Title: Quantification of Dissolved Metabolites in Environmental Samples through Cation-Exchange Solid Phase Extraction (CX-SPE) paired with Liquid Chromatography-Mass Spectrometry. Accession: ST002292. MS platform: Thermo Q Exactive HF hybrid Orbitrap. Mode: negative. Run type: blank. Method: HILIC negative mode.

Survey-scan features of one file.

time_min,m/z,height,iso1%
6.22,122.035,2.9e5,-
6.22,186.078,2.7e5,-
6.22,90.009,2.2e5,-
6.22,108.019,2.1e5,-
6.22,177.078,1.9e5,-
6.22,149.046,1.9e5,-
6.22,144.056,1.8e5,-
6.22,134.071,1.8e5,-
6.22,93.008,1.4e5,-
6.22,93.045,7.6e4,-
6.22,149.083,4.7e4,-
6.25,140.985,1.1e5,-
6.26,225.077,3.6e4,-
6.28,232.925,1.5e5,-
6.28,183.983,5.1e4,-
6.30,122.975,1.2e5,-
6.30,185.154,4.4e4,-
6.30,134.894,4.3e4,-
6.34,61.115,9.9e4,-
6.34,112.039,3.7e4,-
6.36,193.050,5.3e4,-
6.36,103.039,4.1e4,-
6.39,240.089,4.9e4,-
6.39,94.963,4.3e4,-
6.39,386.183,4.0e4,-
6.39,93.972,3.9e4,-
6.39,151.051,3.6e4,-
6.41,214.081,2.8e5,-
6.41,378.146,6.5e4,-
6.41,183.005,4.0e4,-
6.41,205.051,3.7e4,-
6.42,269.249,5.0e4,-
6.42,241.084,4.7e4,-
6.42,212.877,4.2e4,-
6.42,127.075,3.7e4,-
6.45,61.004,4.3e4,-
6.45,379.139,3.7e4,-
6.47,132.867,1.3e5,-
6.47,158.072,8.2e4,-
6.47,151.062,8.2e4,-
6.47,237.089,6.8e4,-
6.47,117.045,4.6e4,-
6.47,346.872,4.0e4,-
6.47,88.003,3.7e4,-
6.48,177.078,2.0e5,-
6.48,189.078,1.6e5,-
6.48,190.073,1.5e5,-
6.48,61.115,1.2e5,-
6.48,119.061,1.2e5,-
6.48,119.024,1.1e5,-
6.48,133.040,1.1e5,-
6.48,146.035,1.0e5,-
6.48,216.089,1.0e5,-
6.48,227.104,8.9e4,-
6.48,204.089,8.5e4,-
6.48,156.056,8.4e4,-
6.48,191.094,8.4e4,-
6.48,174.067,8.3e4,-
6.48,152.046,8.2e4,-
6.48,129.055,7.8e4,-
6.48,179.057,7.7e4,-
6.48,188.057,7.6e4,-
6.48,142.040,7.2e4,-
6.48,134.059,6.7e4,-
6.48,176.082,6.4e4,-
6.48,110.071,6.4e4,-
6.48,182.047,6.3e4,-
6.48,218.105,6.1e4,-
6.48,230.105,5.8e4,-
6.48,229.084,5.5e4,-
6.48,172.070,4.9e4,-
6.48,197.083,4.6e4,-
6.48,191.057,4.4e4,-
6.48,147.056,4.3e4,-
6.48,242.105,4.2e4,-
6.48,328.156,4.1e4,-
6.50,281.249,7.6e4,-
6.50,227.057,3.8e4,-
6.52,167.836,1.1e5,-
6.52,215.093,5.6e4,-
6.52,211.998,5.1e4,-
6.52,95.984,4.2e4,-
6.52,225.077,3.7e4,-
6.53,115.029,7.4e4,-
6.53,212.018,6.5e4,-
6.53,94.962,4.4e4,-
6.55,61.002,1.4e5,-
6.56,389.047,1.0e5,-
6.56,136.039,8.7e4,-
6.58,90.009,2.9e5,-
6.58,162.067,2.8e5,-
6.58,111.055,2.7e5,-
6.58,107.024,2.6e5,-
6.58,96.056,2.6e5,-
6.58,175.062,2.6e5,-
6.58,144.056,2.6e5,-
6.58,108.056,2.5e5,-
6.58,135.067,2.4e5,-
6.58,162.078,2.4e5,-
6.58,93.008,2.3e5,-
